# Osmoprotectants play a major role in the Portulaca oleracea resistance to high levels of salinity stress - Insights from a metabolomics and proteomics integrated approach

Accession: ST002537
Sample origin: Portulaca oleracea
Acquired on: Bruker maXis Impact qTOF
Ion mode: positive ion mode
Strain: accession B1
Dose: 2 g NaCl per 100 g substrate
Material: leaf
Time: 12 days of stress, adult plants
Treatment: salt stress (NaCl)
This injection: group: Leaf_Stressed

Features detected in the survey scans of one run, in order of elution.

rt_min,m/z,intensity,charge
14.89,291.3,1.2e3,-
14.91,399.3,1.5e3,-
14.92,163.1,1.6e3,-
14.92,117.0,1.6e3,-
14.92,228.2,1.4e3,-
14.92,109.0,1.3e3,-
14.92,124.1,3.1e3,-
14.94,121.1,1.2e3,-
14.97,101.1,2.7e3,-
14.97,100.1,1.4e3,-
14.98,522.1,2.0e3,-
14.98,121.1,1.2e3,-
14.98,282.3,2.2e3,-
14.98,378.2,1.5e3,-
14.99,312.4,1.1e3,-
14.99,124.1,3.2e3,-
15.00,345.1,1.5e3,-
15.00,281.2,1.4e3,-
15.01,141.2,2.5e3,-
15.01,220.0,3.2e3,-
15.01,360.1,1.8e3,-
15.02,85.1,2.3e3,-
15.03,222.0,1.3e3,-
15.05,279.1,2.8e3,-
15.05,383.2,2.1e3,-
15.06,310.3,2.2e3,-
15.06,162.0,1.4e3,-
15.07,238.1,1.3e3,-
15.08,420.1,1.9e3,-
15.08,294.1,2.0e3,-
15.08,130.2,1.3e3,-
15.09,446.2,3.2e3,-
15.09,276.1,2.7e3,-
15.09,280.2,1.8e3,-
15.09,223.1,3.0e3,-
15.09,316.1,2.8e3,-
15.09,278.0,1.8e3,-
15.10,672.5,1.6e3,-
15.12,162.0,1.7e3,-
15.17,100.1,1.9e3,-
